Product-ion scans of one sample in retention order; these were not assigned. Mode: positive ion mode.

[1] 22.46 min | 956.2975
mass: 163.0602; 223.0643; 237.0792; 238.0798; 239.0756; 240.0764; 311.0978; 312.0980; 313.0941
int: 53; 50; 999; 400; 472; 88; 46; 31; 30

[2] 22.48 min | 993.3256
mass: 342.1791; 372.2628; 384.3483; 415.3466; 555.6560; 617.4146; 693.4660; 783.5886; 833.7954; 836.5597; 840.7004; 853.9153; 855.6720; 895.7364; 932.0280; 946.0047; 975.6868; 976.5914
int: 690; 202; 451; 228; 216; 412; 374; 665; 228; 372; 363; 557; 357; 339; 384; 201; 253; 999

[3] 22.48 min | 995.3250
mass: 387.2357; 502.5290; 682.1957; 783.5306; 820.5535; 833.8553; 836.5610; 837.5347; 859.6544; 877.6208; 910.4727; 935.9296; 950.2064; 951.7635
int: 128; 396; 213; 115; 330; 654; 999; 472; 605; 181; 378; 223; 146; 127

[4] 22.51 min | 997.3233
mass: 547.4647; 551.4155; 559.2812; 570.3312; 632.4678; 821.7974; 834.6557; 836.5749; 842.2675; 861.4436; 896.5991; 912.4623; 920.1298; 934.7871; 937.5808; 967.6335; 978.7999; 979.8267
int: 193; 443; 526; 340; 235; 231; 340; 530; 657; 302; 318; 999; 453; 597; 356; 308; 253; 202

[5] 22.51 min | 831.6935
mass: 183.9827; 813.6262
int: 999; 82

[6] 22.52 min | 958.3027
mass: 236.9973; 238.0102; 239.0069; 685.1263; 686.2098; 687.2198; 907.2195; 908.2586; 909.1628
int: 82; 57; 72; 42; 37; 32; 62; 337; 999

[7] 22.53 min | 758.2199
mass: 147.0657; 149.0449; 167.0554; 207.0322; 221.0844; 225.0429; 239.0951; 281.0512; 285.0097; 299.0617; 326.9658; 341.0177; 344.9764; 355.0700; 359.0286; 415.0369; 429.0884; 475.0033
int: 171; 650; 86; 87; 490; 315; 162; 999; 128; 761; 117; 729; 160; 485; 562; 634; 197; 81

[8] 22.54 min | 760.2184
mass: 149.0448; 221.0842; 225.0428; 281.0510; 282.0515; 283.0482; 299.0615; 300.0620; 301.0589; 341.0174; 342.0180; 343.0153; 355.0699; 357.0675; 359.0285; 361.0257; 415.0364; 417.0346
int: 909; 585; 379; 999; 375; 436; 775; 285; 370; 579; 305; 468; 380; 290; 463; 378; 360; 491

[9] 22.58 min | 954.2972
mass: 163.0605; 223.0636; 237.0791; 238.0795; 239.0756; 311.0974
int: 34; 50; 999; 254; 184; 58

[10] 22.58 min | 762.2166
mass: 149.0447; 151.0413; 184.0731; 221.0842; 223.0804; 225.0428; 281.0508; 282.0513; 283.0480; 299.0612; 300.0620; 301.0586; 341.0175; 343.0149; 357.0674; 361.0257; 417.0349; 419.0315
int: 999; 345; 841; 492; 367; 329; 608; 420; 836; 482; 323; 573; 295; 618; 412; 523; 532; 292

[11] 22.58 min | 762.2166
mass: 184.1049; 281.0331; 282.0190; 283.0193; 284.0072; 285.0570; 298.9695; 301.0084; 357.0848; 430.1039; 431.0536; 432.0492; 433.0992; 504.1448; 505.0582; 506.0888; 507.0549; 638.5905
int: 178; 542; 503; 999; 206; 273; 155; 195; 183; 148; 412; 312; 317; 265; 826; 449; 874; 170

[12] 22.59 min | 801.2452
mass: 184.0227; 185.0184; 782.7153; 783.6744
int: 999; 162; 211; 42

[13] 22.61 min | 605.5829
mass: 299.1663; 300.2084; 345.2198; 346.2464; 569.6236; 570.4734; 588.4058
int: 784; 34; 32; 711; 67; 999; 950

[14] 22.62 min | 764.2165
mass: 262.2097; 281.1296; 282.0900; 283.0245; 284.0363; 285.1267; 431.1113; 432.0698; 433.0761; 434.0362; 506.0585; 507.0695; 508.0984; 509.0431; 584.5514; 602.5747; 639.6033; 640.6425
int: 818; 382; 332; 999; 701; 534; 361; 347; 611; 275; 483; 952; 440; 472; 944; 277; 960; 274

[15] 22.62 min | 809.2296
mass: 146.9816; 184.0731; 185.0774; 603.5364; 624.5654; 625.5734; 626.5817; 749.5635; 750.5781
int: 212; 999; 61; 32; 53; 351; 327; 103; 154

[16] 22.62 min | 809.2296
mass: 184.0481; 625.5661; 626.5472; 628.6846; 667.5938; 748.6246; 749.5189; 750.5223; 787.9686; 790.6022; 791.5920
int: 116; 100; 97; 60; 55; 78; 999; 909; 34; 196; 61

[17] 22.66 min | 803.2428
mass: 120.9660; 164.0082; 184.0731; 185.0769; 491.2523; 661.5530; 662.5547; 759.5292; 760.5338
int: 63; 141; 999; 59; 44; 66; 30; 230; 96

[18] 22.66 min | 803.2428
mass: 184.0199; 185.0740; 414.2357; 509.2619; 661.5350; 662.5948; 679.5016; 680.5242; 759.4787; 760.5024
int: 365; 32; 89; 45; 146; 61; 72; 42; 999; 461

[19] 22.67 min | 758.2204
mass: 147.0655; 149.0447; 167.0552; 207.0320; 221.0842; 225.0427; 239.0948; 281.0509; 285.0097; 299.0614; 326.9657; 341.0174; 344.9762; 355.0696; 359.0283; 415.0365; 429.0881; 475.0017
int: 157; 621; 98; 78; 490; 324; 170; 999; 124; 767; 102; 707; 162; 473; 548; 610; 189; 69

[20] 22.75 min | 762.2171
mass: 149.0446; 151.0418; 184.0730; 221.0847; 223.0800; 225.0427; 281.0511; 282.0517; 283.0482; 294.3162; 299.0615; 300.0612; 301.0592; 343.0147; 357.0677; 361.0247; 417.0340; 638.5842
int: 586; 207; 847; 249; 161; 202; 418; 300; 466; 294; 310; 220; 356; 344; 239; 255; 326; 999

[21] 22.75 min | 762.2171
mass: 183.9994; 281.1121; 282.0181; 283.0093; 284.0266; 285.0512; 294.3119; 301.0562; 342.9645; 431.0582; 432.0418; 433.0954; 503.1043; 504.1023; 505.1221; 506.0696; 507.0278; 638.5461
int: 66; 156; 79; 250; 93; 62; 70; 49; 63; 172; 70; 80; 57; 71; 197; 116; 218; 999

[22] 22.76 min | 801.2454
mass: 183.9984; 185.0002; 782.6115; 783.6658
int: 999; 137; 207; 31

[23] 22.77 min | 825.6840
mass: 183.9795; 642.6870; 765.6030; 766.5120; 807.5894
int: 999; 30; 111; 245; 246

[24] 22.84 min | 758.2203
mass: 147.0655; 149.0448; 167.0554; 184.0732; 207.0323; 221.0843; 225.0427; 239.0950; 281.0511; 285.0096; 299.0615; 326.9656; 341.0175; 344.9761; 355.0699; 359.0285; 415.0367; 429.0884
int: 186; 690; 93; 565; 97; 496; 308; 181; 999; 152; 794; 134; 732; 190; 484; 579; 579; 147

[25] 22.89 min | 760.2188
mass: 149.0447; 184.0732; 221.0844; 225.0424; 281.0511; 282.0514; 283.0480; 299.0615; 301.0591; 341.0176; 342.0182; 343.0151; 355.0703; 357.0674; 359.0290; 361.0261; 415.0355; 417.0347
int: 191; 999; 135; 81; 190; 60; 79; 146; 82; 107; 54; 76; 63; 70; 89; 74; 64; 95

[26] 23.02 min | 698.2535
mass: 147.0656; 149.0448; 167.0554; 207.0322; 209.0116; 221.0844; 225.0428; 239.0951; 281.0511; 295.1031; 299.0616; 313.1136; 355.0699; 369.1218
int: 109; 485; 64; 190; 45; 999; 642; 329; 396; 329; 295; 38; 100; 150

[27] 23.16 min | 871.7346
mass: 268.1036; 556.8749; 687.0619; 688.5709; 689.7087; 709.6456; 773.6165; 811.8240; 812.5430; 813.6053; 825.5483; 826.6913; 828.7982; 835.8119; 836.6235; 852.5624; 853.7109; 854.5737
int: 101; 65; 91; 999; 227; 87; 72; 254; 862; 747; 397; 114; 76; 211; 80; 80; 426; 100

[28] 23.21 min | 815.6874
mass: 183.9882; 184.9970; 186.0139; 797.6174
int: 999; 264; 105; 333

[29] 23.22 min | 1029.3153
mass: 163.0621; 223.0638; 237.0792; 238.0800; 239.0754; 240.0757; 311.0995; 312.0942
int: 42; 75; 999; 381; 216; 34; 53; 32

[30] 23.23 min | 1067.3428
mass: 763.3622; 899.4232; 944.9235; 955.4974; 956.5062; 1011.4618; 1012.7218; 1051.5177
int: 215; 184; 61; 420; 362; 999; 746; 167

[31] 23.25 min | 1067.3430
mass: 755.9427; 899.4055; 955.4479; 1011.5403; 1048.6383; 1049.5420
int: 69; 49; 148; 999; 64; 110

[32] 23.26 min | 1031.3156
mass: 163.0603; 223.0644; 225.0576; 237.0793; 238.0798; 239.0758; 240.0765; 241.0707; 311.0967; 313.0956
int: 44; 69; 38; 999; 458; 552; 170; 33; 37; 37

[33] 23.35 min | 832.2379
mass: 147.0655; 149.0448; 207.0323; 221.0843; 225.0428; 239.0950; 266.9989; 281.0511; 285.0096; 299.0616; 326.9657; 341.0175; 344.9765; 355.0698; 359.0285; 400.9842; 415.0367; 429.0882
int: 81; 301; 53; 481; 178; 157; 97; 451; 208; 337; 59; 249; 79; 999; 204; 132; 257; 67

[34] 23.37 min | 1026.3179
mass: 236.9751; 311.0640; 681.1039; 755.0923; 976.4341; 977.1785
int: 131; 44; 63; 109; 175; 999

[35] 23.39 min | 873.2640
mass: 523.4374; 540.6903; 574.1165; 599.4626; 689.4276; 690.3676; 710.5728; 798.6768; 812.8131; 813.5251; 814.4804; 828.6878; 830.4483; 835.7248; 852.7905; 854.6268; 855.6359; 856.5530
int: 129; 146; 171; 141; 223; 131; 999; 155; 240; 727; 186; 181; 237; 467; 164; 593; 348; 229

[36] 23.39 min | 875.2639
mass: 639.5580; 692.5841; 815.6406; 816.5846; 835.5989; 836.6762; 843.6113; 856.5545; 857.9482
int: 56; 999; 168; 222; 114; 48; 33; 35; 59

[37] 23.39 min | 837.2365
mass: 146.9817; 149.0447; 221.0841; 356.0701; 357.0670; 358.0668; 359.0659; 652.5989; 653.6029; 654.6117; 776.5922; 777.5953; 778.6024
int: 66; 30; 33; 53; 84; 66; 32; 115; 900; 39; 71; 999; 45

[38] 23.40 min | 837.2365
mass: 355.0348; 356.0689; 357.0326; 358.0428; 359.0140; 653.5892; 776.6943; 777.5999; 778.5485
int: 50; 75; 124; 104; 61; 62; 98; 999; 211

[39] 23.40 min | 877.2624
mass: 184.0731; 693.5439; 694.5396
int: 999; 274; 321

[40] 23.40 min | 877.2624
mass: 184.0329; 579.2974; 616.5594; 641.5010; 692.5106; 693.4534; 694.4670; 817.5412; 818.6395; 835.5818; 859.5727
int: 211; 31; 31; 91; 109; 999; 939; 66; 97; 37; 59

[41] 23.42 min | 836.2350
mass: 146.9816; 149.0446; 221.0841; 223.0802; 281.0509; 283.0472; 299.0612; 301.0586; 343.0149; 355.0696; 356.0697; 357.0668; 358.0671; 359.0633; 652.6000; 653.6033; 776.5925; 777.5973
int: 116; 205; 208; 98; 133; 119; 105; 102; 91; 200; 170; 343; 139; 85; 999; 258; 389; 137

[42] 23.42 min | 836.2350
mass: 281.0437; 283.0749; 355.0350; 356.0286; 357.0044; 358.0270; 359.0564; 505.0714; 652.6653; 776.5421; 777.5471
int: 38; 34; 85; 102; 220; 95; 61; 37; 56; 999; 511

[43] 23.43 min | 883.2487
mass: 464.3999; 524.3828; 543.5240; 699.1380; 770.0339; 821.9658; 822.6763; 823.6683; 824.6164; 833.9733; 838.9057; 846.6622; 847.6024; 849.7587; 852.6209; 853.8257; 864.7945; 865.7766
int: 467; 272; 200; 265; 247; 250; 786; 955; 431; 302; 384; 649; 477; 219; 268; 230; 579; 999

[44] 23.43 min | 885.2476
mass: 462.3952; 490.4240; 587.4494; 722.4706; 778.7036; 808.5070; 824.6868; 825.8967; 826.6891; 833.2578; 845.0378; 846.5990; 848.2319; 849.6219; 854.3468; 866.8970; 867.5198; 868.5445
int: 57; 69; 65; 67; 60; 66; 115; 307; 150; 61; 53; 92; 115; 187; 91; 88; 999; 80

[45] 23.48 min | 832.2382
mass: 147.0656; 149.0449; 207.0323; 221.0844; 225.0429; 239.0950; 266.9986; 281.0511; 285.0098; 299.0618; 326.9651; 341.0176; 344.9760; 355.0700; 359.0288; 400.9841; 415.0369; 429.0884
int: 72; 309; 55; 449; 181; 162; 87; 436; 199; 342; 50; 244; 91; 999; 190; 127; 245; 58

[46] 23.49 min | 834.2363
mass: 149.0449; 221.0846; 222.0847; 225.0427; 239.0946; 281.0513; 282.0513; 283.0473; 285.0096; 299.0614; 301.0592; 341.0173; 355.0699; 356.0701; 357.0674; 359.0277; 416.0367; 417.0360
int: 554; 626; 167; 256; 241; 499; 188; 179; 262; 389; 162; 240; 999; 432; 677; 170; 183; 228

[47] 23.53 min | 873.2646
mass: 302.3755; 309.3686; 343.0053; 483.5270; 506.1993; 574.6238; 599.6877; 689.5645; 710.5602; 749.7703; 778.6978; 813.5407; 814.6037; 826.6559; 835.6229; 838.2851; 854.7143; 855.5679
int: 134; 125; 126; 168; 143; 119; 128; 168; 339; 194; 110; 507; 298; 186; 119; 250; 999; 594

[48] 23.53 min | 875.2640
mass: 184.1662; 550.4288; 603.7168; 691.5563; 692.5072; 694.7009; 713.4414; 738.9537; 780.7960; 815.7242; 816.7160; 836.7536; 838.6369; 845.3427; 852.3562; 856.5220; 857.4700; 858.4269
int: 73; 53; 38; 62; 999; 53; 37; 49; 38; 210; 160; 126; 41; 58; 51; 142; 72; 68

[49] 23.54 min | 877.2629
mass: 124.9993; 184.0732; 185.0771; 693.5444; 694.5501
int: 45; 999; 31; 163; 384

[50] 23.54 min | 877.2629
mass: 184.1161; 637.4756; 693.0009; 693.6987; 694.6660; 817.6389; 818.5665; 819.7330; 848.3013; 859.7095; 868.1600
int: 117; 43; 39; 381; 999; 142; 125; 36; 105; 106; 43

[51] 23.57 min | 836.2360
mass: 146.9817; 149.0452; 221.0845; 281.0493; 283.0476; 355.0707; 356.0715; 357.0666; 652.6007; 653.6035; 776.5940; 777.5973
int: 148; 40; 52; 39; 35; 57; 41; 94; 999; 349; 393; 181

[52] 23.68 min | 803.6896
mass: 183.9987; 185.0004; 784.6243; 785.6300
int: 999; 174; 211; 84

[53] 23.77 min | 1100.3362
mass: 237.0085; 755.1616; 829.0808; 1050.4786; 1051.1879
int: 85; 39; 109; 218; 999

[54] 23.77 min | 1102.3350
mass: 163.0603; 207.0687; 223.0637; 237.0793; 238.0800; 239.0758; 311.0974
int: 52; 38; 78; 999; 220; 136; 58

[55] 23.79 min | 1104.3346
mass: 163.0605; 207.0685; 223.0637; 225.0566; 237.0791; 238.0797; 239.0756; 240.0770; 311.0978
int: 68; 34; 78; 38; 999; 354; 366; 63; 54

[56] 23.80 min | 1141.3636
mass: 329.0483; 633.2921; 757.8421; 808.0674; 825.6644; 837.3036; 861.9334; 879.4297; 884.8328; 901.8787; 980.7098; 994.0178; 994.8400; 996.9307; 1029.1042; 1074.1848; 1082.6821; 1124.0367
int: 301; 242; 392; 691; 650; 400; 465; 846; 863; 261; 343; 394; 283; 420; 999; 202; 253; 262

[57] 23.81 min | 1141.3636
mass: 700.0367; 730.5353; 757.9720; 775.5240; 821.1655; 835.5841; 858.7397; 900.8236; 965.7294; 1010.1349; 1055.7075; 1057.0426; 1079.9733; 1081.9111; 1091.5034; 1103.8109; 1122.9147; 1124.0278
int: 568; 412; 421; 295; 468; 358; 291; 474; 338; 347; 558; 352; 461; 459; 481; 299; 439; 999

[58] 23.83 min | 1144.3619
mass: 329.0636; 450.1858; 690.1001; 764.9175; 765.8708; 823.7469; 824.6928; 857.2828; 901.7870; 980.7460; 991.9919; 999.5357; 1000.6430; 1085.0679; 1097.0457; 1098.8512; 1125.9895; 1126.7728
int: 178; 204; 158; 495; 139; 988; 999; 170; 137; 191; 309; 470; 193; 409; 225; 243; 446; 456

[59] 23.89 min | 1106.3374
mass: 101.0426; 145.9039; 176.1939; 207.0680; 223.0634; 225.0481; 237.0793; 238.0800; 239.0755; 240.0776; 241.0735; 301.3514; 312.1000; 797.9708; 896.8844; 901.7037; 1035.4740; 1091.2729
int: 36; 39; 36; 54; 61; 36; 999; 450; 695; 166; 78; 39; 57; 40; 44; 42; 36; 73

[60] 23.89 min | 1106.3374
mass: 835.2525; 1056.3475; 1057.1566
int: 39; 204; 999

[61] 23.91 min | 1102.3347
mass: 163.0600; 207.0689; 223.0634; 237.0791; 238.0798; 239.0752; 311.0974
int: 36; 34; 84; 999; 210; 142; 51

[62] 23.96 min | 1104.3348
mass: 126.9098; 163.0602; 207.0675; 213.0281; 223.0639; 225.0633; 237.0794; 238.0800; 239.0753; 240.0788; 243.9688; 281.2474; 313.0989; 417.2679; 465.1231; 607.6544; 641.6467; 864.7431
int: 50; 72; 82; 40; 63; 41; 999; 390; 388; 63; 40; 47; 63; 46; 43; 40; 48; 42

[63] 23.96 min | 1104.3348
mass: 237.0402; 831.1249; 833.2230; 1053.8672; 1055.0813
int: 44; 36; 37; 64; 999

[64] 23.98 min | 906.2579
mass: 147.0657; 149.0448; 167.0552; 207.0321; 221.0844; 225.0428; 239.0951; 266.9991; 281.0512; 285.0096; 299.0617; 341.0175; 344.9765; 355.0699; 359.0285; 400.9842; 415.0368; 429.0885
int: 125; 468; 63; 102; 722; 372; 228; 119; 491; 266; 374; 790; 71; 999; 603; 198; 181; 302

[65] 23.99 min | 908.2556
mass: 149.0447; 221.0842; 222.0845; 225.0427; 239.0950; 281.0510; 285.0094; 299.0613; 341.0174; 342.0177; 343.0151; 355.0695; 356.0703; 357.0674; 359.0283; 360.0287; 361.0256; 429.0884
int: 704; 999; 217; 486; 297; 557; 310; 422; 752; 359; 397; 957; 449; 523; 599; 260; 356; 266

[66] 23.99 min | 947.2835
mass: 269.2601; 353.3466; 418.3635; 463.1846; 550.1478; 574.5611; 643.2673; 693.2355; 811.6630; 846.2211; 856.5224; 885.8372; 899.8575; 909.7283; 911.9095; 928.7459; 929.8749; 930.6617
int: 482; 331; 507; 306; 273; 336; 448; 447; 256; 282; 313; 999; 288; 354; 292; 617; 914; 658

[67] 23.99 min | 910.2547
mass: 149.0447; 221.0840; 222.0843; 223.0806; 225.0426; 281.0506; 282.0518; 283.0484; 299.0609; 341.0168; 342.0178; 343.0151; 355.0696; 356.0693; 357.0670; 359.0302; 360.0290; 361.0251
int: 789; 854; 298; 401; 452; 400; 282; 382; 362; 475; 402; 683; 591; 534; 999; 360; 300; 564

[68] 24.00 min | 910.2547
mass: 281.1358; 283.0876; 341.0637; 342.0417; 343.0418; 344.0974; 355.0994; 356.0648; 357.1720; 358.0925; 359.0411; 429.2080; 430.1131; 431.0823; 432.1466; 433.1475; 505.1468; 893.3486
int: 86; 77; 170; 185; 275; 64; 322; 226; 424; 197; 131; 372; 463; 999; 445; 322; 64; 60

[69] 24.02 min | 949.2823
mass: 353.1587; 671.6563; 692.5306; 715.0963; 753.6978; 864.6203; 886.5746; 910.4073; 914.1085; 918.5208; 931.6443
int: 120; 114; 58; 92; 999; 302; 380; 200; 146; 440; 179

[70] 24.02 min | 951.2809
mass: 223.9267; 548.5492; 549.2230; 601.4295; 639.4620; 650.6262; 655.4810; 801.9410; 864.7866; 866.6554; 869.0438; 890.5968; 891.7000; 892.6595; 911.7798; 915.5728; 932.8331; 933.8858
int: 247; 536; 423; 376; 374; 221; 345; 329; 986; 497; 354; 255; 441; 609; 999; 673; 863; 836

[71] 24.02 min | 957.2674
mass: 132.9049; 252.2675; 253.2728; 264.2683; 265.2717; 282.2795; 283.2813; 603.6119; 615.6210; 617.6417; 633.6398; 911.7394
int: 32; 141; 64; 999; 540; 113; 62; 33; 64; 68; 56; 31

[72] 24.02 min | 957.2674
mass: 264.2258; 265.2736; 266.2648; 369.3802; 574.4979; 614.6667; 615.6556; 616.6771; 617.6188; 632.6094; 633.5947; 634.6790; 794.6210; 795.8685; 897.5468; 898.6736; 939.8411; 940.7618
int: 810; 319; 56; 78; 107; 356; 913; 94; 287; 307; 999; 218; 49; 140; 85; 68; 127; 114

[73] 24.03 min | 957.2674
mass: 252.2680; 264.2684; 265.2718; 282.2791; 614.6226; 616.6396; 632.6342
int: 122; 999; 91; 107; 33; 53; 61

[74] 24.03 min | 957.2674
mass: 264.2151; 265.1894; 282.2666; 368.3261; 574.4983; 602.6089; 614.5997; 615.6094; 616.6802; 617.6396; 632.5490; 633.6733; 794.5956; 795.6812; 897.6864; 910.7078; 938.7224; 939.7157
int: 767; 112; 48; 72; 60; 62; 999; 321; 190; 71; 826; 286; 71; 43; 33; 40; 30; 31

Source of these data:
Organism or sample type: Homo sapiens
Mass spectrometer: LTQ Velos ETD
Study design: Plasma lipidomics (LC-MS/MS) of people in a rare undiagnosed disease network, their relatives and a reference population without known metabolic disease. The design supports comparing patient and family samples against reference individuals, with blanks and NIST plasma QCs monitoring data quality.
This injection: clinical group: undiagnosed disease network participant (proband or relative); material: blood plasma; method: LC-MS/MS lipidomics positive mode
Project: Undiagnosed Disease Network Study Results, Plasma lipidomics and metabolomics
